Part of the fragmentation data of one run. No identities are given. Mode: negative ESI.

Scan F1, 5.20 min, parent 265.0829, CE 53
Mz: [79.958,91.975,96.961,150.852,152.980,177.010]
h: [209,323,1000,241,230,235]

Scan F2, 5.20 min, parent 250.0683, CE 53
Mz: [57.721,60.810,65.375,66.516,84.118,108.186,114.339,114.971,135.936,173.689]
h: [728,860,783,929,838,866,978,944,921,1000]

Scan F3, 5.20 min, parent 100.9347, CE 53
Mz: [57.896,70.948,91.975]
h: [667,608,1000]

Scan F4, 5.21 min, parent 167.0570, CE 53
Mz: [52.987,58.904,59.977,72.001,80.917,99.862,129.151,162.212]
h: [656,833,696,772,708,1000,797,855]

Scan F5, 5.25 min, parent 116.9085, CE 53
Mz: [51.638,53.809,63.943,70.216,76.427,82.467,84.549,86.731,99.927,108.730]
h: [165,211,181,235,198,193,202,223,1000,195]

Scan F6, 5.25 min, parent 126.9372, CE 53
Mz: [52.276,58.864,66.791,82.947]
h: [692,800,767,1000]

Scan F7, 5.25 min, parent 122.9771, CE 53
Mz: [79.958,91.974,94.982,122.977]
h: [1000,108,291,210]

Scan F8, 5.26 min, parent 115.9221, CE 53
Mz: [61.338,61.433,66.066,69.068,83.157,89.358,91.737,98.719,99.927]
h: [809,746,714,751,851,832,877,847,1000]

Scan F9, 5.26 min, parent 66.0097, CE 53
Mz: [57.823,58.258,59.886,66.010]
h: [51,49,52,1000]

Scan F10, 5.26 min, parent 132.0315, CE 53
Mz: [52.992,66.415,67.207,70.030,73.058,84.615,99.433,107.783]
h: [761,790,868,865,873,771,870,1000]

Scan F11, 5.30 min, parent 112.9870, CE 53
Mz: [61.825,68.996,75.090,79.967,100.583]
h: [283,1000,307,271,301]

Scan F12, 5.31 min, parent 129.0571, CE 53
Mz: [53.048,54.285,62.739,79.637,84.944]
h: [632,684,688,654,1000]

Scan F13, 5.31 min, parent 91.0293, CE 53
Mz: [51.293,51.462,57.119,66.773,70.684,72.643,77.911,84.173,91.029]
h: [459,442,452,437,424,444,503,465,1000]

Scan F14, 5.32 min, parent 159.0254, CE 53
Mz: [69.255,90.525,141.478]
h: [795,828,1000]

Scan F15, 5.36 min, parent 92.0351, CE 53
Mz: [59.302,92.035]
h: [435,1000]

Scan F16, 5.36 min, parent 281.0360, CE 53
Mz: [79.024,91.974,98.130,169.078]
h: [681,1000,703,688]

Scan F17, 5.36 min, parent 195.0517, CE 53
Mz: [65.282,67.618,68.941,74.178]
h: [1000,907,865,912]

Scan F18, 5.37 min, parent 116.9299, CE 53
Mz: [57.046,73.030,99.927,116.930]
h: [162,249,1000,810]

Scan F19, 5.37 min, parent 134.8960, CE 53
Mz: [91.976,99.927,111.056,129.047,134.896]
h: [405,700,268,264,1000]

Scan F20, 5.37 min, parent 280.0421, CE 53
Mz: [53.513,60.684,64.238,77.417,108.819,112.511,262.965,272.052]
h: [854,926,763,835,865,935,1000,960]

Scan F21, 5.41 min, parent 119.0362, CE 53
Mz: [72.993,73.030,75.009,75.940,119.036]
h: [276,113,210,69,1000]

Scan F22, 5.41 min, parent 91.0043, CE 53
Mz: [56.952,58.000,58.003,69.890]
h: [803,918,1000,907]

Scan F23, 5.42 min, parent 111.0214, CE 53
Mz: [58.112,72.201,76.674,82.307,91.977,104.447,111.022]
h: [299,293,293,337,340,292,1000]

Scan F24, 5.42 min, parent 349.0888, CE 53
Mz: [91.975,105.021,290.698,315.175]
h: [540,1000,367,397]

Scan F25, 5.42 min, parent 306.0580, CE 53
Mz: [61.988,91.976,94.046,114.898]
h: [1000,445,382,367]

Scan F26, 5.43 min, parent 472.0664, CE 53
Mz: [66.019,73.005,91.974,148.042,227.999]
h: [321,359,1000,453,513]

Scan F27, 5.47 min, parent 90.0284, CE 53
Mz: [59.871,72.231,73.175,75.807,90.028]
h: [66,67,100,68,1000]

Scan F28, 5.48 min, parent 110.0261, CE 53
Mz: [50.805,64.670,82.030,101.255,110.027]
h: [286,438,1000,460,516]

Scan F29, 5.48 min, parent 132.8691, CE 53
Mz: [117.739,122.292,132.869]
h: [278,421,1000]

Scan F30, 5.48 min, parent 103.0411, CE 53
Mz: [54.107,59.014,60.183,61.409,61.793,62.436,103.041]
h: [299,531,313,322,369,331,1000]

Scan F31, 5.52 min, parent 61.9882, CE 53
Mz: [61.988]
h: [1000]

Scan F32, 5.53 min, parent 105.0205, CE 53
Mz: [59.014,72.993,75.009,105.021]
h: [146,406,373,1000]

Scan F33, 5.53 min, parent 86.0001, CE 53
Mz: [53.103,56.836,86.000]
h: [207,186,1000]

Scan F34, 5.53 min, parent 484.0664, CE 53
Mz: [62.944,159.033,160.042,189.773,428.889]
h: [243,540,1000,288,292]

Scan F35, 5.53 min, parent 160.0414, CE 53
Mz: [63.001,64.972,91.975,131.039,160.041]
h: [49,48,91,58,1000]

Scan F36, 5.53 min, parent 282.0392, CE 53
Mz: [50.491,57.162,66.552,66.842,79.375,85.804,91.973,113.750,272.453]
h: [541,483,578,511,741,570,1000,602,743]

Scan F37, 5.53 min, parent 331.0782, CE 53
Mz: [52.960,61.276,74.125,87.837,90.950,93.165,104.723,105.353,144.363,292.853]
h: [729,770,812,800,887,870,1000,837,995,904]

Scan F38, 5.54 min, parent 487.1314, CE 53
Mz: [66.946,178.214,187.840,222.083,284.956,329.868]
h: [831,899,895,1000,975,942]

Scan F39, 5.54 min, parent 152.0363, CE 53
Mz: [50.067,52.535,68.717,87.134]
h: [718,873,936,1000]

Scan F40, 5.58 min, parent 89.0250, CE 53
Mz: [71.014,87.009,89.025]
h: [29,18,1000]

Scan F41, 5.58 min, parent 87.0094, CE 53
Mz: [53.765,58.905,66.016,67.308,87.009]
h: [266,257,316,254,1000]

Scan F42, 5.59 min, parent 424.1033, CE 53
Mz: [56.994,77.078,79.958,105.137,180.034,202.224,366.147]
h: [301,313,1000,280,438,315,305]

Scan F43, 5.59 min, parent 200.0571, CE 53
Mz: [53.912,55.026,66.035,68.014,82.030,93.891,110.026,133.061]
h: [486,373,500,452,571,618,1000,436]

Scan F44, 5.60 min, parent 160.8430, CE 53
Mz: [52.119,54.797,61.542,85.521,97.803,160.843]
h: [533,552,618,668,616,1000]

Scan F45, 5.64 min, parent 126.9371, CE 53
Mz: [52.629,55.374,67.616,74.824,82.947,86.104,91.976]
h: [636,602,658,938,934,667,1000]

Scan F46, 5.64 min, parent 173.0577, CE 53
Mz: [51.119,54.879,58.030,69.293,69.818,121.694,155.047]
h: [266,268,1000,310,325,316,526]

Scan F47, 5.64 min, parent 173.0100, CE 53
Mz: [54.901,58.030,84.054,155.047]
h: [225,1000,262,426]

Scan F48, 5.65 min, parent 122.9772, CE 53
Mz: [79.958,91.974,93.869,94.982,101.023,122.977]
h: [1000,229,103,176,109,329]

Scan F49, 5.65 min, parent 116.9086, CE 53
Mz: [50.945,55.078,73.030,91.977,99.927]
h: [151,147,300,204,1000]

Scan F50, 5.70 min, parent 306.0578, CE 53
Mz: [61.988,65.927,97.068,102.959]
h: [1000,101,131,135]

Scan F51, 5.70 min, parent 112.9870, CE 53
Mz: [59.727,63.430,66.786,68.393,68.457,68.996,91.974]
h: [244,215,243,222,264,1000,371]

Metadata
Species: Rattus norvegicus
Instrument: Thermo Q Exactive Orbitrap
Preparation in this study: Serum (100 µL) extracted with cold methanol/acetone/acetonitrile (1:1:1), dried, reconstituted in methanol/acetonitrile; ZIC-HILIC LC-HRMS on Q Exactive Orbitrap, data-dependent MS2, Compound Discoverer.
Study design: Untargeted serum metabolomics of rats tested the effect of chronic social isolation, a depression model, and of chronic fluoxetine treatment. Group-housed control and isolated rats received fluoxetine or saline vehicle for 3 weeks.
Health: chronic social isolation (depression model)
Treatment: vehicle (saline)
Material: serum
Time: 3 weeks treatment
Data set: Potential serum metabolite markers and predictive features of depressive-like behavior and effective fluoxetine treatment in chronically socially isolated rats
